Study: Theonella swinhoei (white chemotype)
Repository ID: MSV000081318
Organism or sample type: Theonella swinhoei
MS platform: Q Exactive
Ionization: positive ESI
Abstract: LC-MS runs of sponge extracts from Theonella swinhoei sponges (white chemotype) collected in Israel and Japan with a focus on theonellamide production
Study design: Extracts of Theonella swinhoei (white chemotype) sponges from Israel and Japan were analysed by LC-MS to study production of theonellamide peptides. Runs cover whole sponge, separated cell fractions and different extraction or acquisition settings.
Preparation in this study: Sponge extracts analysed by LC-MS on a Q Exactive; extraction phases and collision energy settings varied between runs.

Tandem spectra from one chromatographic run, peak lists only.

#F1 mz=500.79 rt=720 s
# mass/charge|relative abundance (%)
105.034|54.4
106.037|3.5
113.060|62.4
114.063|4.8
121.065|3.4
131.070|1.9
133.086|47.0
134.089|2.9
143.060|2.9
149.060|2.2
151.075|2.5
153.090|2.1
157.075|3.3
165.073|6.2
166.081|2.0
167.070|3.5
169.101|2.8
173.060|7.8
175.075|100.0
176.079|11.6
177.113|8.1
195.080|1.8
197.096|3.2
215.107|1.8
217.086|2.4
219.102|33.2
219.137|1.9
220.105|4.9
239.127|2.8
241.086|2.2
241.124|1.9
243.102|2.5
279.158|1.8
285.112|3.1
287.127|2.3
379.175|3.5

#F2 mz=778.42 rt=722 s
# mass/charge|relative abundance (%)
167.070|7.0
169.101|11.3
173.060|19.0
177.112|9.9
185.096|5.1
195.081|17.2
197.096|12.8
209.133|5.4
211.148|8.4
213.091|7.1
215.107|4.4
217.086|5.7
223.076|9.3
225.091|13.4
237.128|5.2
239.128|6.5
241.086|75.8
241.123|7.0
242.089|13.0
243.102|11.7
255.138|13.5
257.117|26.2
258.120|5.1
267.101|6.0
269.117|9.7
285.112|100.0
286.115|18.6
287.127|10.5
301.144|6.2
303.122|5.4
327.158|6.3
329.138|4.5
345.169|5.0
367.212|6.6
391.174|4.4
393.190|5.3

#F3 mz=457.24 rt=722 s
# mass/charge|relative abundance (%)
105.034|42.7
106.037|4.0
113.060|100.0
114.063|6.7
121.065|4.0
121.101|4.5
133.086|75.6
134.089|3.9
143.060|6.3
151.075|4.6
163.148|4.1
165.073|9.2
167.070|4.0
173.059|7.9
175.075|59.5
176.079|7.0
177.113|17.3
179.107|4.8
195.122|3.7
197.096|3.7
209.153|5.4
219.102|14.6
219.138|7.8
231.173|4.2
235.131|4.0
237.148|4.4
239.127|4.5
243.101|4.9
249.184|8.9
257.117|3.8
259.170|6.6
277.180|10.9
281.174|6.3
285.112|4.9
367.210|4.3
457.243|3.7

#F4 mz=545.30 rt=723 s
# mass/charge|relative abundance (%)
113.060|25.8
114.063|1.8
131.070|1.1
133.086|23.5
134.090|1.1
143.060|1.2
149.060|1.0
151.075|1.1
157.075|1.2
165.073|2.7
167.070|1.6
169.101|1.0
173.060|3.9
175.075|100.0
176.079|12.9
177.113|6.0
179.107|1.4
189.128|1.1
191.143|1.1
197.097|1.6
197.117|1.3
217.087|1.6
217.122|1.4
219.102|43.7
219.137|1.9
220.105|6.4
235.133|1.6
239.128|2.9
241.122|1.1
241.142|1.8
243.101|1.2
279.159|1.6
281.174|1.8
285.112|1.8
379.173|1.6
393.192|1.1

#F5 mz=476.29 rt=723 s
# mass/charge|relative abundance (%)
105.034|37.0
106.037|3.5
106.052|3.4
113.060|44.2
114.064|2.9
133.086|72.9
134.089|4.9
143.060|5.1
165.073|8.3
167.070|5.9
173.060|3.1
175.075|100.0
176.079|16.9
177.112|32.3
178.116|3.0
179.107|3.9
195.082|3.0
197.117|3.5
209.153|5.9
219.102|25.6
219.136|7.6
220.105|4.7
237.148|5.3
241.086|3.4
249.185|4.6
259.169|3.2
277.179|4.7
281.174|9.1
285.112|4.8
309.170|3.9
327.176|2.8
371.204|3.2
457.242|9.8
458.247|4.5
459.258|50.4
460.262|12.2

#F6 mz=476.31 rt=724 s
# mass/charge|relative abundance (%)
105.034|39.5
106.037|4.7
106.052|3.2
113.060|41.9
114.063|3.3
121.101|3.8
133.086|83.1
134.089|5.0
143.059|7.2
151.075|3.4
165.073|6.6
167.070|6.7
173.060|3.1
175.075|100.0
176.079|15.3
177.112|32.2
178.115|3.5
179.106|4.1
195.122|3.1
209.153|6.0
219.102|22.3
219.137|9.3
220.105|4.5
237.148|5.4
241.086|3.9
249.184|4.0
265.143|3.9
277.180|4.8
281.175|8.0
285.112|5.7
309.170|4.7
371.203|3.6
457.243|10.2
458.246|3.4
459.258|50.9
460.261|15.3

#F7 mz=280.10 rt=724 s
# mass/charge|relative abundance (%)
69.071|1.6
72.938|3.1
83.086|1.6
89.940|1.8
90.948|5.0
95.086|1.6
105.034|2.1
107.951|1.8
113.060|5.1
116.964|2.4
118.943|16.5
130.979|3.6
131.987|2.4
136.953|16.3
148.991|3.3
149.023|92.9
149.961|1.6
150.027|9.5
151.977|2.0
158.974|13.4
158.993|1.8
160.989|42.8
161.992|2.7
165.992|1.8
175.075|1.7
176.985|22.3
177.005|4.0
177.987|1.9
179.000|100.0
180.003|7.0
188.984|1.6
190.028|2.0
197.010|3.2
215.107|1.8
226.893|2.7
230.868|2.6

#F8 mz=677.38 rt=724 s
# mass/charge|relative abundance (%)
149.060|2.9
151.112|2.5
153.091|3.6
167.071|4.6
169.101|2.4
171.117|4.3
173.060|11.7
175.075|100.0
176.079|13.3
177.092|2.5
177.113|11.7
179.107|5.2
189.127|3.7
197.117|6.0
209.154|3.1
215.108|3.0
217.086|4.5
217.122|6.7
219.102|69.8
219.138|5.8
220.105|10.7
225.112|3.0
235.132|5.1
237.148|2.9
239.128|13.5
241.143|10.6
243.101|7.6
261.150|2.8
279.159|5.6
281.174|5.9
287.128|3.3
289.143|4.1
307.155|4.0
351.182|3.0
367.215|2.8
379.174|7.5

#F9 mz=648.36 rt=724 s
# mass/charge|relative abundance (%)
145.065|2.6
153.091|1.3
173.060|51.0
174.063|6.4
175.075|100.0
177.112|3.7
189.091|3.1
195.101|1.2
201.091|4.0
217.086|13.6
217.119|1.8
218.089|2.3
219.101|48.1
235.133|1.4
239.128|4.6
243.102|1.7
249.184|1.2
259.169|1.1
277.179|2.4
279.159|1.8
289.142|1.0
307.154|1.9
323.185|1.5
351.180|1.8
367.211|7.3
368.215|1.4
633.348|3.5

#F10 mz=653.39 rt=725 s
# mass/charge|relative abundance (%)
151.112|1.6
153.091|1.3
167.071|1.1
173.060|1.6
175.075|100.0
176.079|53.1
177.081|5.5
177.112|6.8
178.116|1.1
179.107|4.2
191.143|1.7
197.117|6.5
201.127|1.4
209.153|1.8
219.102|40.9
219.134|5.2
220.105|29.0
221.107|4.0
237.149|2.0
239.127|2.4
240.132|1.2
241.106|1.1
241.143|7.7
242.146|1.2
243.122|1.5
281.174|5.1
282.178|1.3
309.168|2.3
371.207|1.2
415.232|1.8
459.259|1.4
503.286|1.1
591.335|1.1
634.349|2.0
635.361|6.0
636.367|2.7

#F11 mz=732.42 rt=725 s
# mass/charge|relative abundance (%)
151.075|19.3
153.091|15.1
167.070|14.1
169.101|27.8
173.060|33.7
177.112|29.0
195.081|16.4
199.076|12.1
209.133|29.1
211.148|65.5
212.152|9.4
213.091|10.9
221.133|15.0
223.076|9.7
223.148|10.0
231.101|10.7
237.128|30.1
239.128|15.0
239.146|9.9
241.086|63.1
241.142|14.2
255.138|100.0
256.141|19.2
257.117|32.6
273.148|9.6
275.127|10.7
283.170|23.7
285.112|80.1
301.143|38.2
303.122|20.9
327.159|40.7
328.162|9.4
329.138|14.0
345.170|31.8
347.148|12.6
367.213|10.8

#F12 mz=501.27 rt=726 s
# mass/charge|relative abundance (%)
105.034|53.1
106.038|4.2
113.060|55.6
114.063|4.7
121.101|2.5
131.070|2.5
133.086|50.6
134.089|2.8
143.060|2.6
149.060|1.9
151.075|2.6
165.073|3.5
167.070|2.8
169.101|2.3
173.060|7.4
175.075|100.0
176.079|10.7
177.113|7.8
179.106|2.0
195.080|2.1
197.096|2.4
197.117|3.1
209.153|2.0
217.086|2.0
219.101|35.3
219.138|3.3
220.105|4.4
235.132|2.4
237.148|2.1
239.128|4.3
241.143|3.0
243.101|2.1
277.180|1.9
279.159|2.2
281.173|3.6
285.111|2.8

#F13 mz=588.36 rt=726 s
# mass/charge|relative abundance (%)
131.086|1.0
133.086|23.5
134.090|1.3
147.080|1.3
149.060|1.3
165.073|1.1
167.070|1.4
169.101|1.5
173.060|3.6
175.075|100.0
176.079|11.2
177.113|5.2
195.122|1.0
197.096|2.1
217.122|1.6
219.101|52.5
220.105|5.9
235.133|1.2
239.128|2.5
241.122|1.3
241.144|1.3
243.102|1.1
279.159|1.7
283.175|1.2
285.111|1.3
287.128|1.2
307.154|1.5
379.173|2.3
395.208|1.1

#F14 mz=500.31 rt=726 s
# mass/charge|relative abundance (%)
105.034|54.6
106.037|3.7
113.060|81.3
114.063|5.1
121.065|3.5
133.086|52.0
134.089|2.7
143.060|4.8
149.059|4.3
151.075|3.0
157.075|2.6
165.073|8.0
167.070|4.2
169.101|3.9
173.060|11.2
175.075|100.0
176.079|9.6
177.112|11.3
189.127|2.7
195.082|2.7
197.096|7.5
215.108|2.7
217.086|2.9
217.121|2.5
219.101|32.9
220.105|3.8
239.127|3.6
239.149|3.1
241.086|3.5
241.123|3.5
243.102|3.8
279.159|3.0
283.176|2.8
285.112|3.5
287.127|3.0
379.174|2.7

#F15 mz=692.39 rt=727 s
# mass/charge|relative abundance (%)
169.101|1.3
171.117|2.0
173.060|9.0
175.075|100.0
177.112|3.8
195.101|1.2
197.096|1.5
215.106|2.1
215.127|1.8
217.086|3.0
217.121|2.8
219.101|52.9
235.132|1.9
239.127|5.4
241.085|1.8
241.143|1.1
243.101|8.3
244.104|1.2
249.185|1.6
259.169|1.6
261.148|1.3
277.180|3.3
279.159|3.0
285.111|1.4
287.127|3.1
289.143|1.2
305.175|1.3
307.154|1.8
323.185|1.9
351.180|1.2
367.211|11.2
368.214|1.8
677.377|2.6

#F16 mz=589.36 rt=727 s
# mass/charge|relative abundance (%)
133.086|13.7
173.060|2.4
175.075|100.0
176.079|12.6
177.113|2.7
217.122|2.0
219.101|52.9
219.137|2.0
220.105|6.5
239.127|2.2
241.144|2.4
279.160|1.7

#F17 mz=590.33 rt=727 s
# mass/charge|relative abundance (%)
133.086|17.7
147.081|1.2
173.060|1.2
175.075|100.0
176.079|12.7
177.112|3.3
219.101|51.9
219.137|2.4
220.105|8.8
239.128|2.2
241.142|1.8
281.175|2.1
293.138|1.2

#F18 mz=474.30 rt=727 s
# mass/charge|relative abundance (%)
105.034|29.6
106.052|1.8
113.060|37.4
114.063|1.7
121.102|1.7
131.071|2.0
133.086|64.9
153.091|1.8
167.070|6.6
173.059|10.5
175.075|100.0
176.079|18.2
177.112|28.1
179.106|2.6
209.153|6.3
219.102|27.6
219.138|7.4
220.105|2.7
235.132|1.7
239.127|1.6
241.144|1.7
247.135|1.8
249.185|3.0
259.170|2.2
265.141|1.8
277.179|3.1
279.158|2.1
281.175|9.0
295.190|2.0
309.168|5.6
327.178|2.1
371.206|2.6
442.785|1.7
457.241|11.8
458.245|1.8
459.258|52.6

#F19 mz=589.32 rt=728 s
# mass/charge|relative abundance (%)
133.086|26.9
134.090|1.7
167.070|2.1
173.060|4.3
175.075|100.0
176.079|14.3
177.112|6.1
179.107|1.9
197.117|1.7
217.122|3.0
219.102|49.9
219.137|2.3
220.105|7.8
235.133|1.6
239.128|3.6
241.144|1.6
279.160|2.6
281.174|2.0
379.174|2.9

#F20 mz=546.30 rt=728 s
# mass/charge|relative abundance (%)
113.060|50.8
114.064|4.2
131.071|1.4
133.086|47.9
134.090|2.9
153.091|2.9
157.075|2.7
167.070|3.2
171.117|1.4
173.060|3.8
175.075|100.0
176.079|13.1
176.093|1.9
177.113|11.5
179.106|3.3
189.128|1.7
191.142|1.5
195.080|1.6
197.118|3.7
209.154|2.5
217.123|1.5
219.102|43.9
219.137|4.1
220.105|5.5
235.132|2.9
239.127|5.3
241.143|3.4
265.143|1.4
267.159|1.6
279.159|3.2
281.175|3.5
293.139|4.5
307.155|1.6
367.210|2.9
379.175|2.8
399.202|1.4

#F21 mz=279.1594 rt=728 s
# mass/charge|relative abundance (%)
55.935|1.8
57.071|17.1
72.938|2.7
87.045|1.3
89.940|1.5
90.948|5.5
95.086|1.2
105.034|2.8
107.951|1.4
113.060|4.7
116.964|1.7
118.943|21.8
125.961|1.4
130.979|4.2
131.988|1.7
132.959|1.2
136.953|23.6
148.991|3.5
149.023|100.0
150.027|10.0
151.977|1.4
158.974|11.3
160.989|22.6
161.993|1.4
165.992|1.2
176.985|19.3
177.987|1.3
179.000|52.2
180.002|3.4
188.984|1.3
197.011|1.9
208.883|1.2
215.107|1.8
226.894|2.4
230.868|1.8
235.169|1.4

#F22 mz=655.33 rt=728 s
# mass/charge|relative abundance (%)
151.111|1.5
153.091|1.4
167.070|1.9
169.101|1.6
173.060|2.4
175.075|9.6
176.079|7.8
177.080|3.2
177.113|5.4
179.106|2.7
195.080|1.0
197.096|1.4
197.117|3.9
198.121|1.1
199.096|1.0
219.101|3.5
219.137|2.0
220.105|3.6
220.140|1.3
221.108|1.5
225.112|1.9
227.200|1.7
237.149|0.9
239.127|3.3
241.143|5.1
242.146|1.6
243.122|1.8
281.175|1.6
282.178|1.0
283.175|1.0
285.112|1.5
379.174|2.2
393.191|1.0
636.367|2.9
653.316|1.6
655.330|100.0

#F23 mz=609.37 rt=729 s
# mass/charge|relative abundance (%)
131.070|2.1
133.086|55.9
134.089|3.3
149.045|1.9
149.060|1.9
173.060|1.9
175.075|100.0
176.079|61.1
177.081|6.6
177.113|14.0
179.107|6.6
197.117|11.9
209.154|2.8
219.101|34.8
219.137|8.6
220.105|26.2
221.107|2.6
237.148|2.3
239.093|10.5
239.127|7.0
240.131|2.6
241.123|2.1
241.143|13.9
281.175|9.7
285.010|14.7
285.112|2.0
286.010|1.8
299.061|10.5
309.169|2.7
327.179|2.8
355.070|13.9
356.069|3.3
459.249|2.2
590.322|3.3
591.340|18.5
592.340|9.8

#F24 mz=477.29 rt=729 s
# mass/charge|relative abundance (%)
105.034|25.6
106.037|3.8
113.060|54.2
114.063|4.5
133.086|100.0
134.089|7.3
143.059|8.4
149.059|5.9
151.075|5.1
165.073|10.6
167.070|5.5
169.101|4.2
173.059|4.0
175.075|15.7
176.079|12.3
177.112|41.3
179.106|7.7
195.080|4.1
197.117|5.9
209.154|7.8
219.102|3.9
219.138|10.9
220.105|4.8
237.149|7.5
241.087|5.8
249.184|4.1
265.143|4.2
277.180|5.0
281.175|10.1
285.112|7.8
309.170|6.1
327.179|4.3
371.205|5.4
459.258|75.6
460.262|21.2
461.263|4.9

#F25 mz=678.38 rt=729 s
# mass/charge|relative abundance (%)
147.080|1.9
149.096|1.7
151.112|2.1
153.091|2.3
163.076|1.6
167.070|3.6
173.060|6.1
175.075|100.0
176.079|15.7
177.112|7.6
179.107|3.4
189.127|2.3
191.143|2.0
197.117|2.9
203.107|2.8
217.122|3.4
219.102|68.4
219.137|6.4
220.105|12.0
225.112|6.4
235.132|2.6
237.148|2.2
239.127|8.2
241.143|7.9
247.132|1.7
249.112|2.0
265.143|2.8
279.160|2.8
281.174|4.2
289.144|2.7
293.138|8.8
307.154|2.1
355.176|1.7
367.212|2.2
379.176|3.1
399.201|2.3

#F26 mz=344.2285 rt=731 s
# mass/charge|relative abundance (%)
89.060|12.2
98.985|100.0
105.034|8.7
113.060|1.9
114.092|4.5
116.995|2.6
133.086|4.8
174.992|14.7
175.075|5.5
176.989|3.1

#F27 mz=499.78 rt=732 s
# mass/charge|relative abundance (%)
105.034|51.8
106.037|2.5
109.065|2.7
113.060|46.3
114.063|2.8
121.101|2.7
131.070|2.7
133.086|57.9
149.059|2.9
151.075|2.9
153.091|3.0
165.073|5.5
167.070|2.8
169.101|3.5
171.116|2.8
173.060|10.2
175.075|100.0
176.079|6.8
177.112|10.0
189.127|6.4
197.096|4.5
207.138|3.7
217.087|3.9
217.122|7.4
219.101|31.8
220.105|3.3
235.132|8.5
239.127|4.9
241.085|2.9
249.185|2.6
277.181|3.3
279.159|10.1
285.113|2.6
287.128|2.9
307.154|4.4
367.212|2.5

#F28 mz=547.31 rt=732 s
# mass/charge|relative abundance (%)
114.064|5.6
121.101|2.8
131.071|3.2
133.086|90.1
134.089|2.9
153.091|5.1
167.070|12.8
173.060|3.1
175.075|100.0
176.079|14.4
177.112|20.7
177.128|5.1
179.107|6.1
189.127|2.8
191.143|3.1
197.117|2.8
201.127|2.5
203.106|5.3
209.153|3.3
217.122|5.7
219.102|38.5
219.138|6.8
220.105|7.1
225.111|3.0
239.127|12.3
241.143|3.1
249.112|5.3
265.143|8.0
267.159|10.6
281.175|7.5
293.139|17.5
311.149|2.8
355.173|5.8
379.175|7.7
399.201|7.9
531.279|7.0

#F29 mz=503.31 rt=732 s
# mass/charge|relative abundance (%)
105.034|38.7
106.037|4.0
106.052|6.2
113.060|92.6
114.063|8.4
131.070|4.5
133.086|100.0
134.089|8.5
153.091|4.0
167.070|11.8
173.061|4.9
175.075|61.3
176.079|9.7
177.113|17.4
179.106|4.6
189.127|4.0
197.117|4.2
209.154|4.3
217.122|6.3
219.102|22.6
219.136|6.9
220.105|4.0
221.117|4.0
225.112|4.3
235.134|4.9
239.127|5.0
249.112|6.8
265.143|3.8
267.159|4.8
279.160|6.0
281.174|6.5
293.138|12.0
355.174|3.8
379.175|7.3
399.202|4.3
487.253|4.0

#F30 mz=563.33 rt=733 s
# mass/charge|relative abundance (%)
133.086|24.5
134.090|1.3
173.059|1.3
175.075|100.0
176.079|12.0
177.112|7.4
179.107|1.2
197.117|2.8
209.153|1.1
217.122|1.1
219.102|35.0
219.137|3.0
220.105|5.0
221.138|2.1
239.128|3.0
241.144|2.3
279.159|2.2
281.175|2.2
307.154|2.5
367.213|1.9
413.216|1.1
415.233|1.2
545.298|9.4
546.302|3.6
547.310|11.8
548.310|1.2

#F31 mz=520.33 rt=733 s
# mass/charge|relative abundance (%)
113.060|26.6
133.086|70.3
134.090|4.8
143.060|2.9
149.045|3.1
165.073|5.7
167.055|3.5
167.070|3.0
175.075|100.0
176.079|17.9
177.112|15.6
197.117|4.4
207.137|1.8
217.122|6.4
219.102|30.8
219.138|3.7
220.105|5.8
221.139|5.1
235.133|8.4
237.148|2.8
241.143|2.7
279.159|10.1
281.174|5.4
285.112|5.3
299.061|15.1
300.063|4.0
301.060|3.1
307.154|5.4
325.165|3.3
344.976|3.1
369.192|2.9
413.215|3.5
501.269|44.5
502.272|18.7
503.284|29.5
504.287|8.4

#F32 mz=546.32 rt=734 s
# mass/charge|relative abundance (%)
113.060|88.7
114.063|4.6
133.086|91.5
134.089|5.5
153.091|5.3
165.073|4.4
167.070|9.5
173.059|6.3
175.075|100.0
176.079|14.5
177.113|25.1
177.127|4.6
179.107|4.3
197.117|5.0
203.107|5.9
217.122|4.8
219.101|42.8
219.134|6.0
220.104|5.7
225.111|3.9
235.133|4.0
239.127|11.8
241.143|5.6
249.112|7.0
265.142|6.3
267.159|10.1
272.125|4.1
279.160|4.8
281.174|8.2
289.144|4.8
293.138|18.6
355.176|7.3
379.174|10.8
399.202|6.8
443.227|4.2
531.280|8.0

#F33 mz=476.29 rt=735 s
# mass/charge|relative abundance (%)
105.034|48.7
106.052|2.4
113.060|51.8
129.063|4.7
133.086|100.0
134.089|7.1
143.060|13.3
149.060|5.7
151.076|7.2
165.073|19.2
167.070|7.0
173.060|3.9
175.075|69.4
176.079|13.5
177.112|43.7
178.115|2.6
179.107|4.6
191.142|4.2
195.081|5.1
195.122|4.9
209.152|8.4
219.102|16.3
219.137|8.8
237.148|9.5
241.085|11.1
257.117|4.3
265.142|5.0
281.174|10.2
285.112|12.2
309.170|5.5
327.179|2.4
371.206|6.2
457.242|4.5
459.258|76.9
460.262|25.5
461.263|6.8

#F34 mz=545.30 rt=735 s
# mass/charge|relative abundance (%)
113.060|100.0
114.063|5.7
121.065|3.7
133.086|81.1
134.090|3.9
143.060|3.4
149.060|4.0
151.075|4.1
153.091|5.5
165.073|10.4
167.071|8.4
169.101|3.9
173.060|11.8
175.075|98.3
176.079|12.7
177.112|20.5
179.106|4.5
195.080|4.7
197.096|4.2
197.117|4.4
217.086|4.2
217.122|5.0
219.102|40.7
219.135|5.4
220.104|4.9
235.132|4.8
239.127|9.5
241.085|4.2
241.143|4.8
243.101|5.4
279.159|5.7
281.174|5.8
285.112|6.4
289.142|4.1
327.200|3.4
379.176|10.9

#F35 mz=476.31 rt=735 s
# mass/charge|relative abundance (%)
105.034|45.1
106.052|3.7
113.060|50.2
121.065|3.9
129.062|5.2
133.086|100.0
134.089|7.0
143.060|14.7
149.060|5.7
151.075|8.5
153.091|4.1
165.073|23.3
167.070|6.4
175.075|70.6
176.079|12.5
177.112|41.8
178.115|3.6
179.106|5.3
195.080|6.4
209.153|8.8
219.102|17.3
219.137|11.9
220.105|4.0
237.148|7.7
241.086|12.3
257.117|5.0
265.144|4.5
281.174|12.0
285.112|14.5
309.169|5.4
327.178|5.4
371.205|5.9
457.242|4.1
459.258|88.4
460.262|26.9
461.265|5.0

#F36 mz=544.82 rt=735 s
# mass/charge|relative abundance (%)
113.060|83.8
114.063|5.0
131.070|3.9
133.086|70.8
134.090|3.6
143.060|4.5
149.060|4.2
151.075|5.2
153.091|4.2
158.065|3.7
165.073|11.3
166.081|4.2
167.070|6.8
169.101|4.3
173.060|11.1
175.075|100.0
176.079|11.4
177.113|15.6
179.107|3.9
195.080|4.3
197.096|7.4
217.122|5.1
219.102|40.7
219.137|3.5
220.104|5.4
235.132|4.9
239.127|9.0
241.086|6.2
241.123|5.5
241.144|3.9
243.102|6.2
279.159|5.4
285.111|6.5
289.144|4.3
379.175|11.1
393.191|3.9

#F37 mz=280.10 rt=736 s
# mass/charge|relative abundance (%)
69.071|1.5
72.938|2.4
89.940|1.9
90.948|4.2
105.034|1.8
107.951|1.6
113.060|5.7
116.964|1.9
118.943|12.5
127.076|1.4
130.979|3.0
131.987|2.1
135.080|1.4
136.953|13.6
148.991|3.0
149.023|100.0
149.961|1.6
150.027|10.0
151.977|1.8
158.974|10.8
158.993|1.5
160.989|36.1
161.992|2.4
165.992|1.7
167.034|1.7
176.985|19.8
177.004|2.8
177.988|1.5
179.000|80.8
180.002|5.9
188.984|1.9
190.028|2.6
197.011|2.7
204.020|1.6
226.893|2.4
230.868|2.2

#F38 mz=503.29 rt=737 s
# mass/charge|relative abundance (%)
105.034|33.6
106.052|12.6
113.060|94.7
114.063|7.6
121.102|4.4
133.086|100.0
134.089|7.6
167.070|12.9
173.060|3.9
175.075|45.1
176.079|6.3
177.112|16.0
179.106|4.9
189.127|4.8
203.107|5.8
209.153|4.1
217.122|5.7
219.102|12.8
219.137|7.2
221.117|6.9
235.133|6.6
237.148|4.7
239.127|5.5
247.133|4.2
249.112|10.8
265.143|8.7
271.096|4.4
279.159|7.3
281.175|7.1
293.138|15.8
311.149|7.3
355.175|5.5
379.176|6.8
399.201|4.7
487.253|6.1
501.268|4.9

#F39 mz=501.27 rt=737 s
# mass/charge|relative abundance (%)
105.034|53.4
106.038|4.4
106.052|6.6
113.060|83.7
121.065|5.7
133.086|100.0
134.089|4.4
143.060|10.1
149.060|4.0
151.075|6.5
153.091|4.5
165.073|16.3
167.070|4.4
173.059|8.2
175.075|64.5
176.079|7.3
177.112|17.1
189.127|7.0
195.080|6.4
197.096|4.7
207.138|4.2
209.153|4.2
217.122|7.8
219.101|21.2
219.136|8.0
235.133|10.4
239.127|4.9
241.085|7.8
243.102|4.7
279.159|9.6
280.163|3.6
281.173|6.8
285.111|9.7
307.155|5.5
379.174|4.4
501.269|7.0

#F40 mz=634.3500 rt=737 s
# mass/charge|relative abundance (%)
131.071|2.2
133.086|38.6
134.089|2.6
147.081|2.0
153.091|2.9
167.070|2.7
173.060|3.9
175.075|100.0
176.079|13.2
177.112|8.2
179.106|2.1
189.127|5.2
191.143|2.2
197.117|3.5
201.128|1.3
203.107|2.5
207.138|2.0
209.154|2.5
217.122|7.0
219.102|61.8
219.138|6.0
220.105|9.4
221.137|1.2
225.111|3.7
235.132|4.6
237.149|1.9
239.128|6.4
241.144|5.1
261.149|2.5
265.142|2.8
279.159|7.4
281.175|4.4
293.138|5.9
307.155|4.0
309.168|2.0
379.176|2.5
